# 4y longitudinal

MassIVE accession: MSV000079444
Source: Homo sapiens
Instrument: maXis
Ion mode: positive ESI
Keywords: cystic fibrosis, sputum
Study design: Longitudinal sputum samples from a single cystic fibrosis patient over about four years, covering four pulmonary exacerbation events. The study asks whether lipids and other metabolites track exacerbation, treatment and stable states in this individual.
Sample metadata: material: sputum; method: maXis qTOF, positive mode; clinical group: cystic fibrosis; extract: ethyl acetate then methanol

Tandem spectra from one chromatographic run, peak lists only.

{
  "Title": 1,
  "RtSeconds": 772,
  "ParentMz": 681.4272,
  "mz": [147.1207,158.9638,162.9426,200.9602,219.0597,226.9511,265.9779,267.0045,270.9778,325.0793,336.9403,364.8923,367.0129,381.1340,381.1933,391.9105,408.9064,432.9207,437.2172,535.8897,679.4001,681.4281],
  "intensity": [20,24,19,23,18,39,22,19,49,21,18,19,20,81,20,20,21,18,20,21,18,100]
}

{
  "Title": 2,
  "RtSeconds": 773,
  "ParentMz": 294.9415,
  "mz": [90.9790,158.9654,180.0662,253.1723,268.2092,279.1660,285.1835],
  "intensity": [31,100,26,26,40,37,19]
}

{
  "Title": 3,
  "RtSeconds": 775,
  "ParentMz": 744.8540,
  "mz": [184.0742,200.9518,226.9528,227.9641,243.9541,265.9671,267.2713,270.9821,303.2640,318.8652,326.2676,333.9671,336.9278,362.9242,401.9292,421.3098,430.9153,475.8888,540.9047,605.5576,642.8160,709.3898],
  "intensity": [96,30,100,20,19,34,17,23,19,19,18,19,78,41,23,20,19,19,19,20,19,44]
}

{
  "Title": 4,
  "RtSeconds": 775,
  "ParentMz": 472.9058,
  "mz": [127.0457,129.9882,130.9926,132.9841,135.0033,158.9643,160.9646,174.9620,200.9552,202.1441,203.0279,265.9617,289.2579,300.7116,331.0771,428.3777,430.1384,431.3610,468.2654,470.3219,471.3333,471.3842],
  "intensity": [21,15,16,22,30,16,22,17,100,7,21,9,12,9,15,19,17,14,14,15,38,20]
}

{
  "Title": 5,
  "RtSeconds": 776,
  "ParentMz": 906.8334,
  "mz": [226.9556,228.9534,283.0183,294.9407,336.9268,362.1754,362.9292,401.9378,430.9194,431.9219,464.8693,493.0554,498.9056,542.5074,566.8959,568.0317,572.9707,634.8794,635.8830,649.5245,773.4180,836.6841],
  "intensity": [53,10,29,16,11,12,78,14,100,15,12,11,70,13,18,13,11,16,12,20,12,11]
}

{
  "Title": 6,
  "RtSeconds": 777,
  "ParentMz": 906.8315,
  "mz": [158.9660,174.9409,226.9530,277.1412,308.0482,362.9305,363.9349,420.8953,429.2803,430.9160,432.9260,498.9041,565.9230,566.8948,634.8768,636.3283,766.9725,808.5669,816.8219,837.6733,838.8788,903.7588],
  "intensity": [11,15,84,13,15,76,26,14,13,100,12,41,13,37,19,12,15,12,12,15,12,14]
}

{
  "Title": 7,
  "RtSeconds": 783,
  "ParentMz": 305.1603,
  "mz": [91.0557,91.1234,100.0263,212.2399,213.2441,290.1793,305.1568],
  "intensity": [52,12,57,90,55,24,100]
}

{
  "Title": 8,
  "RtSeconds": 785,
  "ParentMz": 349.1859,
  "mz": [238.0500,239.0613,242.0647,256.2628,311.1754,347.1949,347.2654,349.1872],
  "intensity": [61,51,63,68,39,40,55,100]
}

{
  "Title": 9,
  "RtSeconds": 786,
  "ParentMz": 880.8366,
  "mz": [140.9632,226.9509,242.9238,362.8499,362.9332,401.9578,430.9234,472.9106,498.9003,540.9012,605.9235,606.9108,608.8813,634.8632,676.8740,744.8587,777.7579,782.5718,800.7705,809.5876,825.7764,878.7341],
  "intensity": [25,100,34,32,44,27,27,29,37,54,36,31,50,26,54,57,32,54,29,40,32,26]
}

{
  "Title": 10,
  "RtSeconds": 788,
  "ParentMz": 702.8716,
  "mz": [158.9645,184.0760,226.9538,227.9568,294.9425,362.9296,363.9346,430.9184],
  "intensity": [16,6,100,6,13,26,3,16]
}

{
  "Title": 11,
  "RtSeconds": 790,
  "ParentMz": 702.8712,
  "mz": [158.9659,184.0752,226.9538,227.9572,294.9406,362.9297,430.9172],
  "intensity": [9,11,100,5,11,27,13]
}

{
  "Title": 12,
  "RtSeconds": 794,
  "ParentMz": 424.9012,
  "mz": [98.0023,124.9992,162.9505,163.0138,206.9086,206.9329,214.9191,220.9378,233.9348,250.9400,286.8428,286.9473,288.9254,313.2056,318.8755,323.2497,331.2202,337.2112,339.2244,359.2460,378.9004,414.7991],
  "intensity": [37,60,40,44,38,39,83,94,38,60,37,48,100,84,45,71,52,50,34,36,34,34]
}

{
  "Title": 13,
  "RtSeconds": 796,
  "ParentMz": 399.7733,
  "mz": [186.9232,188.9253,194.9339,214.9184,241.1089,262.9243,268.8875,295.1979,313.2035,314.2072,321.2076,322.2202,323.2192,326.8812,331.2162,333.2173,336.3926,336.8991,339.2248,340.2287,355.9079,357.2350],
  "intensity": [20,15,30,14,17,26,13,16,31,20,70,21,17,16,40,17,14,21,100,37,15,43]
}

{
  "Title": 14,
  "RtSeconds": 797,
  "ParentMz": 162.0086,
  "mz": [100.9320,101.9543,122.9672,128.0550,131.0610,133.9820,134.0950,134.9440,135.1073,136.9889,138.9361,140.9636,146.1013,148.1145,149.1238,152.0373,158.9660],
  "intensity": [35,36,9,53,44,38,85,52,100,42,39,47,36,39,36,37,26]
}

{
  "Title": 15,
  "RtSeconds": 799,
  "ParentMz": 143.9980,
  "mz": [103.9588,104.0143,115.9978,121.9662,131.9624,134.9444,136.9330,136.9726],
  "intensity": [38,27,31,48,100,26,46,27]
}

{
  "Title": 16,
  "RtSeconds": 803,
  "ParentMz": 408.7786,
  "mz": [188.9296,234.9282,251.9230,260.9065,274.8761,292.9005,296.8622,318.8718,318.9896,329.4062,331.2202,341.8607,347.8887,348.9140,352.8783,358.8538,360.8812,362.3837,366.8566,370.8806,376.8731,386.8741],
  "intensity": [50,45,44,41,47,43,42,72,41,54,100,43,45,44,45,43,48,44,43,63,45,50]
}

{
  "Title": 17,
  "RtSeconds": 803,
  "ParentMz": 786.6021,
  "mz": [146.9821,160.0694,184.0748,242.9170,304.0756,442.2419,460.8829,504.3574,578.5245,598.8625,604.5418,605.5522,618.7150,640.8698,661.7288,683.1506,692.8183,724.5264,725.4896,730.4727,783.5756,786.6136],
  "intensity": [14,17,100,13,14,14,13,14,22,14,16,13,16,15,14,18,17,15,14,13,13,13]
}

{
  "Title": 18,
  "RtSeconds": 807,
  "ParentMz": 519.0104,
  "mz": [219.7967,353.1237,362.1489,395.4882,403.8553,410.8404,416.8560,421.7756,422.7858,424.8138,437.3753,442.5098,442.8615,442.9897,445.8191,457.9588,458.4849,460.4985,461.8491,490.6675,498.4934,504.3618],
  "intensity": [100,100,81,78,72,74,77,72,72,93,73,82,69,78,95,73,81,89,74,84,92,76]
}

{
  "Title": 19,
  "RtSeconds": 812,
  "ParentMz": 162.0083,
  "mz": [100.9320,104.0123,116.9317,118.0646,120.0255,120.0560,120.0821,122.0156,123.9645,124.9770,133.9728,134.0939,134.9447,135.1052,138.9408,140.0344,141.0341,142.9884,146.0952,149.1201,152.9565,154.9691],
  "intensity": [41,39,55,51,31,51,50,58,38,60,43,83,46,100,49,71,33,58,49,46,56,56]
}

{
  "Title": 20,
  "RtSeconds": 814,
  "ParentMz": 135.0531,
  "mz": [88.9498,97.9413,106.0650,115.9678,116.9321,118.9269,119.0832,120.0826,120.9408,121.0904,122.0970,123.0819],
  "intensity": [34,25,38,35,30,33,29,34,23,100,37,23]
}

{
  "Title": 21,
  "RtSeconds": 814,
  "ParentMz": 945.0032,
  "mz": [217.9447,274.0883,546.2268,738.6986,744.7584,776.6482,780.1407,791.6562,803.6227,809.6821,810.7018,812.7828,813.6795,814.6221,816.7764,832.6191,900.9490,928.9285,945.0095],
  "intensity": [13,35,46,45,24,54,59,81,55,63,36,47,42,47,34,31,65,34,100]
}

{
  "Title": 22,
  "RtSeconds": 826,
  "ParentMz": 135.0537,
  "mz": [97.9551,104.0468,106.9906,107.0483,116.9307,118.9312,120.0807,120.9404,121.0911,124.9783],
  "intensity": [29,34,38,14,100,37,51,36,61,44]
}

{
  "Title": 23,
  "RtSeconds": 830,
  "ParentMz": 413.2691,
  "mz": [123.1195,283.8368,292.9102,305.9037,310.3755,310.9180,316.8553,318.8438,329.8391,329.8904,333.8667,334.8648,346.3907,348.8806,350.8845,352.8751,354.3664,359.3592,361.3653,368.8857,370.8846,374.8783],
  "intensity": [34,30,71,31,34,58,66,32,31,34,44,68,52,33,56,97,31,36,31,75,100,35]
}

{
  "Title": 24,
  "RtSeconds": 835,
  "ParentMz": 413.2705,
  "mz": [269.9132,292.9026,293.9050,297.8735,300.8854,301.8862,310.9142,313.2008,316.8545,317.8493,318.8531,323.1798,334.8623,352.8757,353.8739,354.9474,359.8649,370.8852,371.8940,372.8877,388.8939,391.9026],
  "intensity": [37,59,44,37,36,48,58,39,100,46,50,47,52,47,57,46,47,79,38,38,72,39]
}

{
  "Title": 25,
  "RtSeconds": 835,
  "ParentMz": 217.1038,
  "mz": [95.0499,115.9785,125.9400,127.9919,135.9635,152.9540,153.0254,157.9388,161.9584,169.9417,175.9400,176.9310,176.9816,181.9888,182.9351,185.9786,192.9612,193.9438,199.9993,200.9425,200.9605,202.9570],
  "intensity": [55,44,68,43,42,45,50,44,56,53,42,48,100,41,56,51,41,50,41,52,56,45]
}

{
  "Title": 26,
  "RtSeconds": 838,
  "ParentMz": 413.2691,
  "mz": [87.0010,251.9261,271.8425,296.8244,300.8842,304.2005,305.8828,310.9205,311.9201,314.8573,316.8510,320.8192,329.8543,332.8727,334.8603,336.8892,338.8573,350.8701,352.8857,370.8885,372.8784,386.8974],
  "intensity": [40,42,44,40,39,48,40,49,47,68,94,42,41,53,86,62,49,51,73,100,53,51]
}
